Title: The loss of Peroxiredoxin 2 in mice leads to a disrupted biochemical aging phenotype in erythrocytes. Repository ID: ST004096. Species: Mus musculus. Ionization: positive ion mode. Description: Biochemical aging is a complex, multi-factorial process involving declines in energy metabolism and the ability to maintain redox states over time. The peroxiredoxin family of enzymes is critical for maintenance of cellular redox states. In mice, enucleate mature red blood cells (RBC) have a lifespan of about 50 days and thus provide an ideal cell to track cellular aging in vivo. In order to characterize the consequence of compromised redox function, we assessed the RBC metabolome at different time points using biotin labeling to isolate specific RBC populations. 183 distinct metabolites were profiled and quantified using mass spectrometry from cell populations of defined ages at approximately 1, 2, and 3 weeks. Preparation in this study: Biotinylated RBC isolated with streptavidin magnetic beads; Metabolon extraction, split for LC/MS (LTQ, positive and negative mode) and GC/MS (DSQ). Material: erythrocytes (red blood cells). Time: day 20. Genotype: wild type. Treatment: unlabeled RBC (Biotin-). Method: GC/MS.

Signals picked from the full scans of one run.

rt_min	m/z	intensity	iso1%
4.36	133.0	1.6e6	13
4.36	59.1	1.4e6	-
4.36	116.1	1.2e6	-
4.36	131.0	1.1e6	-
4.36	192.2	1.1e6	-
4.36	65.7	9.8e5	-
4.36	88.1	8.5e5	-
4.36	219.2	8.2e5	26
4.36	58.1	6.7e5	-
4.36	55.0	6.4e5	-
4.36	71.0	5.6e5	-
4.36	115.0	5.1e5	-
4.36	67.0	4.7e5	6
4.36	101.1	4.3e5	-
4.36	87.1	4.0e5	-
4.36	132.2	4.0e5	-
4.36	193.2	3.8e5	-
4.36	188.2	3.6e5	-
4.36	102.1	3.4e5	-
4.36	145.1	4.8e5	-
4.36	189.3	4.5e5	-
4.36	61.1	3.9e5	6
4.46	72.1	4.1e5	-
4.46	73.0	4.3e6	-
4.46	103.1	5.9e5	12
4.46	192.1	3.8e5	-
4.46	188.2	3.1e5	-
4.48	72.3	3.1e5	-
4.50	75.1	6.8e5	-
4.50	160.1	3.2e5	17
4.69	187.9	4.2e5	-
4.69	59.1	3.3e5	-
4.69	143.2	2.5e6	18
4.69	75.0	1.2e6	-
4.69	188.2	5.1e5	14
4.69	70.1	5.0e5	-
4.72	113.1	3.3e5	-
4.73	86.1	5.2e7	6
4.73	73.0	2.2e7	9
4.73	77.0	7.5e6	10
4.73	85.1	6.7e6	-
4.73	198.1	6.0e6	15
4.73	58.1	4.1e6	-
4.73	72.1	3.9e6	-
4.73	56.1	3.8e6	-
4.73	57.1	2.5e6	-
4.73	70.1	2.3e6	-
4.73	127.1	1.7e6	9
4.73	120.1	1.2e6	15
4.73	71.1	9.1e5	-
4.73	69.1	8.6e5	-
4.73	83.9	8.5e5	-
4.73	130.1	8.4e5	-
4.73	170.0	7.3e5	11
4.73	84.3	6.7e5	-
4.73	255.2	6.2e5	15
4.73	197.3	5.8e5	-
4.73	55.1	5.6e5	-
4.73	59.1	5.1e5	-
4.73	54.1	4.4e5	-
4.73	99.1	3.5e5	-
4.73	76.1	8.2e5	-
4.75	116.1	9.5e6	10
4.75	147.1	2.0e6	17
4.75	190.2	4.2e5	-
4.75	100.1	3.3e5	-
4.75	146.1	3.3e5	-
4.75	115.2	5.2e5	-
4.77	170.1	5.2e5	8
4.85	55.1	5.7e5	-
4.85	82.1	9.3e5	-
4.85	67.1	7.7e5	-
4.85	81.1	5.2e5	-
4.85	59.1	4.1e5	-
4.85	83.1	4.0e5	-
4.85	80.7	3.2e5	-
4.86	75.0	1.2e6	-
4.88	143.1	1.7e6	-
4.88	74.1	3.8e5	-
4.88	144.1	3.4e5	-
4.89	70.1	3.8e5	-
4.91	147.1	2.2e6	15
4.91	146.5	5.5e5	-
4.91	72.1	4.5e5	-
4.91	204.1	3.8e5	-
4.92	73.0	5.0e6	11
4.92	102.1	4.4e6	14
4.92	101.1	4.5e5	-
5.01	130.1	6.2e5	-
5.01	174.2	3.5e5	16
5.01	188.1	4.1e5	20
5.03	73.0	3.0e6	-
5.03	267.0	9.5e5	27
5.03	355.1	7.2e5	-
5.03	356.1	3.6e5	-
5.08	158.2	7.4e5	16
5.13	191.2	3.6e5	-
5.13	72.3	3.3e5	-
5.31	147.1	9.5e5	-
5.32	91.0	3.5e6	-
